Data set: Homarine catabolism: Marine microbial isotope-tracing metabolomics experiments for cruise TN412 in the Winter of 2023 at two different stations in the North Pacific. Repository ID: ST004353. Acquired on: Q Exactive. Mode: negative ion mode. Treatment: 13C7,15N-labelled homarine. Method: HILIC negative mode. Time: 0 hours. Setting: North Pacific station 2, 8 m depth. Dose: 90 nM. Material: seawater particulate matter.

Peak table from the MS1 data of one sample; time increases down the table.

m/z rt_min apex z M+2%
67.029 7.35 1.6e5 - -
69.008 7.35 1.5e5 - -
198.078 7.35 1.4e5 - -
116.024 7.35 1.4e5 - -
135.055 7.35 1.2e5 - -
161.082 7.35 1.2e5 - -
119.060 7.35 1.2e5 - -
185.083 7.35 1.1e5 - -
133.040 7.35 1.1e5 - -
84.019 7.35 9.5e4 - -
160.051 7.35 9.3e4 - -
202.073 7.35 8.8e4 - -
174.078 7.35 8.5e4 - -
104.024 7.35 8.3e4 - -
216.089 7.35 8.3e4 - -
160.062 7.35 8.2e4 - -
184.062 7.35 8.1e4 - -
151.062 7.35 7.7e4 - -
113.035 7.35 7.6e4 - -
166.062 7.35 7.2e4 - -
122.071 7.35 7.2e4 - -
174.067 7.35 7.1e4 - -
127.050 7.35 6.8e4 - -
201.078 7.35 6.7e4 - -
156.056 7.35 6.6e4 - -
199.074 7.35 6.1e4 - -
139.050 7.35 5.9e4 - -
94.040 7.35 5.8e4 - -
142.040 7.35 5.7e4 - -
239.105 7.35 5.3e4 - -
255.100 7.35 5.3e4 - -
179.057 7.35 5.2e4 - -
119.035 7.35 4.8e4 - -
149.082 7.35 4.8e4 - -
178.062 7.35 4.5e4 - -
176.046 7.35 4.5e4 - -
154.061 7.35 4.5e4 - -
237.089 7.35 4.0e4 - -
94.029 7.37 7.7e4 - -
204.089 7.37 5.8e4 - -
123.019 7.37 5.5e4 - -
76.987 7.38 1.3e5 - -
102.055 7.38 1.1e5 - -
80.916 7.38 4.0e4 - -
213.074 7.41 1.3e5 - -
61.036 7.43 6.6e4 - -
194.012 7.43 4.9e4 - -
152.001 7.44 1.6e5 - -
61.027 7.48 6.2e4 - -
168.049 7.49 1.1e5 - -
336.328 7.49 4.1e4 - -
61.002 7.52 1.8e5 - -
117.019 7.58 4.5e4 - -
80.964 7.60 3.7e5 - -
131.035 7.60 3.2e5 - -
133.051 7.60 2.9e5 - -
107.043 7.60 2.9e5 - -
171.067 7.60 2.8e5 - -
130.086 7.60 2.7e5 - -
147.067 7.60 2.0e5 - -
186.078 7.60 1.8e5 - -
189.078 7.60 1.6e5 - -
198.078 7.60 1.3e5 - -
119.060 7.60 1.3e5 - -
160.051 7.60 1.0e5 - -
173.046 7.60 9.7e4 - -
161.083 7.60 8.2e4 - -
312.012 7.60 6.4e4 - -
174.078 7.60 6.0e4 - -
238.127 7.60 4.6e4 - -
101.023 7.60 4.4e4 - -
204.088 7.60 4.0e4 - -
87.044 7.61 2.7e5 - -
61.115 7.63 1.5e5 - -
61.017 7.64 3.0e5 - -
213.074 7.64 1.3e5 - -
155.082 7.64 1.0e5 - -
283.638 7.64 4.3e4 - -
141.001 7.66 8.3e4 - -
222.915 7.66 4.3e4 - -
214.081 7.67 1.4e5 - -
61.027 7.67 6.5e4 - -
246.930 7.74 8.6e4 - -
129.091 7.74 4.8e4 - -
204.089 7.78 6.3e4 - -
123.019 7.78 5.0e4 - -
61.009 7.78 4.3e4 - -
180.052 7.81 5.1e4 - -
72.992 7.84 4.4e4 - -
134.035 7.87 2.5e5 - -
61.017 7.87 1.8e5 - -
158.046 7.87 5.3e4 - -
104.024 7.87 5.2e4 - -
117.045 7.87 4.4e4 - -
147.030 7.87 4.0e4 - -
61.017 7.89 3.7e5 - -
213.074 7.89 1.2e5 - -
152.046 7.89 5.4e4 - -
122.071 7.90 4.3e4 - -
61.001 7.97 2.2e5 - -
79.029 7.97 4.5e4 - -
114.935 7.98 4.0e4 - -
176.082 8.01 4.7e4 - -
128.034 8.03 3.6e5 - -
130.086 8.04 1.3e5 - -
159.077 8.04 6.3e4 - -
61.004 8.04 5.5e4 - -
116.071 8.06 3.8e5 - -
169.098 8.06 2.3e5 - -
148.043 8.06 5.6e4 - -
61.005 8.06 4.7e4 - -
88.039 8.06 4.2e4 - -
239.106 8.07 4.6e4 - -
237.089 8.07 4.4e4 - -
228.089 8.07 4.1e4 - -
93.045 8.07 4.0e4 - -
178.071 8.10 2.9e5 1 -
214.080 8.10 1.1e5 - -
142.040 8.10 4.8e4 - -
144.056 8.12 2.1e5 - -
107.037 8.12 6.2e4 - -
196.062 8.12 6.2e4 - -
122.071 8.12 5.4e4 - -
159.029 8.12 5.0e4 - -
164.046 8.12 4.3e4 - -
284.268 8.12 4.3e4 - -
77.968 8.12 4.3e4 - -
61.027 8.13 6.3e4 - -
212.018 8.13 4.5e4 - -
150.016 8.20 1.0e5 - -
129.031 8.20 4.7e4 - -
125.990 8.20 4.6e4 - -
168.015 8.21 4.0e4 - -
266.090 8.24 5.6e4 - -
190.009 8.24 5.2e4 - -
106.980 8.26 8.9e4 - -
115.039 8.26 4.1e4 - -
61.017 8.28 2.6e5 - -
138.066 8.28 2.0e5 - -
162.041 8.28 1.5e5 - -
61.027 8.28 6.3e4 - -
78.966 8.29 3.9e4 - -
61.017 8.31 4.0e5 - -
139.016 8.37 3.8e5 - -
109.005 8.37 1.1e5 - -
131.035 8.38 3.8e5 - -
79.956 8.38 1.3e5 - -
135.030 8.38 1.0e5 - -
84.044 8.38 5.8e4 - -
146.972 8.38 4.5e4 - -
85.040 8.38 3.9e4 - -
267.074 8.40 2.6e5 - -
72.008 8.40 6.0e4 - -
112.039 8.40 4.0e4 - -
61.027 8.45 6.7e4 - -
138.030 8.48 5.6e4 - -
203.082 8.51 5.2e4 - -
176.057 8.51 4.8e4 - -
136.051 8.52 4.4e5 - -
123.055 8.52 3.8e5 - -
186.078 8.52 2.7e5 - -
110.035 8.52 2.4e5 - -
95.024 8.52 2.3e5 - -
96.056 8.52 1.5e5 - -
116.024 8.52 1.5e5 - -
121.040 8.52 1.4e5 - -
135.055 8.52 1.2e5 - -
161.083 8.52 1.0e5 - -
94.029 8.52 9.0e4 - -
127.050 8.52 8.9e4 - -
113.035 8.52 8.1e4 - -
104.024 8.52 7.7e4 - -
188.093 8.52 7.4e4 - -
140.046 8.52 7.1e4 - -
112.039 8.52 5.2e4 - -
125.071 8.52 4.3e4 - -
90.009 8.54 3.3e5 - -
150.066 8.54 3.1e5 - -
119.024 8.54 2.3e5 - -
162.067 8.54 2.2e5 - -
189.078 8.54 2.2e5 - -
172.062 8.54 1.9e5 - -
177.078 8.54 1.8e5 - -
133.040 8.54 1.7e5 - -
89.013 8.54 1.6e5 - -
160.051 8.54 1.5e5 - -
161.046 8.54 1.3e5 - -
146.035 8.54 1.3e5 - -
119.060 8.54 1.3e5 - -
156.056 8.54 1.1e5 - -
213.089 8.54 9.9e4 - -
162.078 8.54 9.8e4 - -
174.067 8.54 9.7e4 - -
158.046 8.54 9.4e4 - -
210.078 8.54 9.2e4 - -
165.077 8.54 9.1e4 - -
196.062 8.54 9.0e4 - -
204.089 8.54 8.2e4 - -
164.082 8.54 7.3e4 - -
243.100 8.54 7.2e4 - -
176.082 8.54 7.1e4 - -
117.020 8.54 7.1e4 - -
115.029 8.54 6.9e4 - -
123.019 8.54 6.8e4 - -
159.030 8.54 6.7e4 - -
169.051 8.54 6.4e4 - -
148.062 8.54 6.1e4 - -
230.105 8.54 5.9e4 - -
151.050 8.54 5.9e4 - -
95.060 8.54 5.9e4 - -
168.015 8.54 5.1e4 - -
143.035 8.54 5.0e4 - -
117.045 8.54 5.0e4 - -
108.032 8.54 4.3e4 - -
180.077 8.54 4.0e4 - -
129.038 8.55 1.3e5 - -
61.036 8.57 6.6e4 - -
312.902 8.57 4.3e4 - -
193.073 8.58 5.0e4 - -
136.039 8.58 5.0e4 - -
84.027 8.58 4.4e4 - -
213.074 8.60 1.2e5 - -
147.067 8.62 4.4e5 - -
175.062 8.62 4.4e5 - -
140.965 8.62 4.3e5 - -
66.009 8.62 4.2e5 - -
159.067 8.62 4.2e5 - -
76.990 8.62 3.8e5 - -
135.067 8.62 2.9e5 - -
146.071 8.62 2.4e5 - -
200.094 8.62 2.4e5 - -
198.078 8.62 2.2e5 - -
108.019 8.62 2.2e5 - -
108.056 8.62 1.9e5 - -
160.062 8.62 1.8e5 - -
134.071 8.62 1.7e5 - -
202.073 8.62 1.7e5 - -
179.057 8.62 1.7e5 - -
225.089 8.62 1.6e5 - -
187.062 8.62 1.6e5 - -
148.961 8.62 1.5e5 - -
172.976 8.62 1.4e5 - -
183.067 8.62 1.3e5 - -
94.040 8.62 1.3e5 - -
178.062 8.62 1.3e5 - -
216.089 8.62 1.2e5 - -
184.062 8.62 1.2e5 - -
185.083 8.62 1.2e5 - -
84.019 8.62 1.2e5 - -
188.057 8.62 1.1e5 - -
201.078 8.62 1.1e5 - -
151.062 8.62 1.0e5 - -
158.072 8.62 1.0e5 - -
199.073 8.62 9.4e4 - -
147.030 8.62 9.1e4 - -
191.093 8.62 9.1e4 - -
203.093 8.62 9.0e4 - -
191.057 8.62 8.8e4 - -
228.089 8.62 8.8e4 - -
156.942 8.62 8.1e4 - -
139.050 8.62 8.1e4 - -
94.004 8.62 7.7e4 - -
241.085 8.62 7.6e4 - -
223.074 8.62 7.6e4 - -
239.105 8.62 7.5e4 - -
150.030 8.62 7.2e4 - -
98.035 8.62 6.8e4 - -
155.036 8.62 6.7e4 - -
242.104 8.62 6.5e4 - -
255.100 8.62 6.3e4 - -
237.089 8.62 6.2e4 - -
211.073 8.62 6.1e4 - -
205.073 8.62 5.9e4 - -
149.082 8.62 5.6e4 - -
200.057 8.62 5.5e4 - -
142.962 8.62 5.4e4 - -
110.024 8.62 5.4e4 - -
137.046 8.62 5.0e4 - -
201.089 8.62 4.9e4 - -
187.073 8.62 4.9e4 - -
87.019 8.62 4.3e4 - -
146.045 8.66 7.7e4 - -
146.965 8.66 4.5e4 - -
61.027 8.68 6.3e4 - -
61.002 8.69 1.8e5 - -
172.957 8.69 1.8e5 - -
116.927 8.69 9.3e4 - -
154.947 8.71 8.9e4 - -
312.902 8.71 5.5e4 - -
238.127 8.71 4.4e4 - -
180.958 8.74 1.6e5 - -
211.912 8.74 5.9e4 - -
129.091 8.74 5.4e4 - -
96.976 8.75 1.5e5 - -
284.268 8.75 4.2e4 - -
79.029 8.77 4.7e4 - -
72.992 8.77 4.6e4 - -
76.003 8.77 4.2e4 - -
65.997 8.78 2.4e5 - -
107.024 8.78 2.3e5 - -
99.019 8.78 1.5e5 - -
76.987 8.78 1.0e5 - -
114.019 8.78 9.3e4 - -
96.008 8.78 6.2e4 - -
94.004 8.78 4.5e4 - -
146.054 8.78 4.5e4 - -
93.045 8.78 4.4e4 - -
180.052 8.80 7.3e4 - -
107.037 8.80 4.2e4 - -
116.928 8.82 9.5e4 - -
170.996 8.83 9.8e4 - -
61.036 8.83 5.7e4 - -
242.078 8.83 4.5e4 - -
96.984 8.85 4.1e4 - -
246.930 8.86 9.5e4 - -
90.970 8.89 3.6e5 - -
95.979 8.89 2.1e5 - -
77.968 8.94 5.7e4 - -
160.097 8.95 7.8e4 - -
95.975 8.95 7.0e4 - -
158.046 8.95 6.6e4 - -
121.059 8.95 4.7e4 - -
101.023 8.98 6.9e4 - -
178.062 8.98 4.4e4 - -
238.949 9.00 5.9e4 - -
150.041 9.01 3.9e5 - -
132.983 9.03 4.1e5 - -
66.009 9.03 2.6e5 - -
135.067 9.03 1.4e5 - -
133.984 9.03 1.0e5 - -
84.019 9.03 7.5e4 - -
166.062 9.03 6.9e4 - -
179.057 9.03 6.7e4 - -
94.040 9.03 6.1e4 - -
122.071 9.03 6.1e4 - -
93.045 9.03 5.7e4 - -
84.027 9.03 5.2e4 - -
230.105 9.03 5.0e4 - -
205.073 9.03 4.6e4 - -
199.073 9.03 4.0e4 - -
137.035 9.04 1.2e5 - -
61.004 9.04 7.1e4 - -
268.071 9.04 6.0e4 - -
133.015 9.04 5.8e4 - -
76.003 9.04 4.2e4 - -
146.054 9.04 4.1e4 - -
137.046 9.04 4.1e4 - -
143.035 9.04 4.0e4 - -
200.057 9.06 5.1e4 - -
204.089 9.06 4.7e4 - -
148.062 9.06 4.1e4 - -
78.966 9.07 4.2e4 - -
102.055 9.09 1.6e5 - -
87.008 9.09 4.4e4 - -
213.074 9.11 1.2e5 - -
110.024 9.14 5.2e4 - -
61.001 9.15 3.0e5 - -
138.022 9.15 6.5e4 - -
61.017 9.18 3.6e5 - -
163.896 9.18 7.7e4 - -
165.894 9.18 6.5e4 - -
222.915 9.18 4.1e4 - -
116.071 9.21 7.4e4 - -
89.013 9.23 1.4e5 - -
183.067 9.23 1.1e5 - -
191.093 9.23 7.4e4 - -
107.037 9.23 6.8e4 - -
253.093 9.24 1.2e5 - -
294.689 9.29 3.2e5 - -
61.036 9.30 7.7e4 - -
96.969 9.30 6.0e4 - -
412.148 9.30 5.7e4 - -
178.843 9.32 2.0e5 - -
218.896 9.32 7.8e4 - -
144.056 9.33 1.6e5 - -
146.035 9.33 1.3e5 - -
171.067 9.35 4.1e5 - -
108.019 9.35 3.7e5 - -
95.024 9.35 3.7e5 - -
147.067 9.35 3.7e5 - -
175.062 9.35 3.6e5 - -
124.051 9.35 3.5e5 - -
159.067 9.35 2.9e5 - -
186.078 9.35 2.7e5 - -
65.997 9.35 2.7e5 - -
160.062 9.35 2.6e5 - -
90.009 9.35 2.5e5 - -
172.062 9.35 2.4e5 - -
148.961 9.35 2.4e5 - -
108.056 9.35 2.4e5 - -
134.071 9.35 2.3e5 - -
138.066 9.35 2.3e5 - -
298.686 9.35 2.3e5 - -
93.008 9.35 2.3e5 - -
173.082 9.35 2.3e5 - -
189.078 9.35 2.2e5 - -
97.040 9.35 2.2e5 - -
177.078 9.35 2.1e5 - -
162.067 9.35 2.1e5 - -
98.024 9.35 2.0e5 - -
